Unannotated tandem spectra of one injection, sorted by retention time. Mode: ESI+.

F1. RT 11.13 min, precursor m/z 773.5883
moz = { 226.952, 311.259, 493.275, 495.292, 496.289, 498.900, 519.291, 520.294, 521.303, 771.485 };
h = { 22, 22, 40, 100, 34, 19, 57, 17, 17, 62 };

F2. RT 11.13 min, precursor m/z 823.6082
moz = { 226.960, 243.084, 336.267, 519.288, 521.296, 522.305, 543.284, 633.423, 821.385, 821.595 };
h = { 48, 49, 63, 47, 57, 61, 100, 45, 78, 55 };

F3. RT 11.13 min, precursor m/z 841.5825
moz = { 158.962, 226.949, 299.070, 495.290, 519.296, 702.855, 773.514, 774.520, 775.517, 776.529 };
h = { 11, 12, 8, 22, 12, 8, 100, 55, 13, 8 };

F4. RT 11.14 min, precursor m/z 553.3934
moz = { 256.261, 441.215, 464.511, 472.374, 497.278, 498.279, 550.628, 551.353, 551.530, 551.638 };
h = { 13, 17, 15, 12, 36, 17, 26, 100, 13, 33 };

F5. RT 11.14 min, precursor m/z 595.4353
moz = { 173.079, 226.949, 315.189, 316.198, 365.239, 497.283, 553.433, 592.378, 593.388, 593.484 };
h = { 42, 25, 88, 34, 25, 37, 29, 29, 33, 100 };

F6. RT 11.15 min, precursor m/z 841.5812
moz = { 226.952, 259.078, 294.940, 521.304, 636.432, 637.418, 773.518, 774.519, 775.521, 795.497 };
h = { 9, 7, 6, 9, 6, 8, 100, 49, 17, 10 };

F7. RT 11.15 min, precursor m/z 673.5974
moz = { 234.157, 235.129, 275.162, 276.162, 345.238, 346.246, 347.253, 627.529, 628.536, 670.472 };
h = { 32, 36, 100, 39, 18, 20, 17, 36, 31, 19 };

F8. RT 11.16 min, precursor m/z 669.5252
moz = { 234.159, 235.129, 274.190, 275.162, 345.238, 346.245, 363.257, 627.530, 667.410, 667.492 };
h = { 15, 26, 17, 100, 11, 16, 11, 44, 15, 15 };

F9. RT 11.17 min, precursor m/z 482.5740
moz = { 122.102, 172.123, 233.101, 258.280, 299.153, 312.079, 441.297, 442.299, 480.511, 480.553 };
h = { 16, 14, 15, 22, 14, 14, 92, 22, 100, 45 };

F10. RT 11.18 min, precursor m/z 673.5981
moz = { 234.158, 235.129, 275.160, 276.165, 345.242, 346.244, 347.254, 627.529, 628.534, 669.961 };
h = { 13, 11, 100, 17, 10, 15, 10, 22, 18, 18 };

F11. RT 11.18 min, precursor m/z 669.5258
moz = { 234.160, 235.130, 274.188, 275.161, 346.253, 363.253, 515.438, 627.532, 628.533, 667.406 };
h = { 19, 13, 13, 100, 31, 14, 11, 42, 15, 13 };

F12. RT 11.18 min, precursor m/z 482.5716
moz = { 149.034, 228.241, 254.289, 257.280, 367.344, 439.142, 441.296, 442.302, 443.316, 480.512 };
h = { 24, 25, 25, 24, 23, 29, 100, 58, 48, 99 };

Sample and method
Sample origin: Cyanobacteria
Mass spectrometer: maXis
Preparation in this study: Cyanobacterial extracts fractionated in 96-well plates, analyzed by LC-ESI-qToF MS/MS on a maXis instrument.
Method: LC-ESI-qToF MS/MS, maXis
Dataset: Cyanobacteria
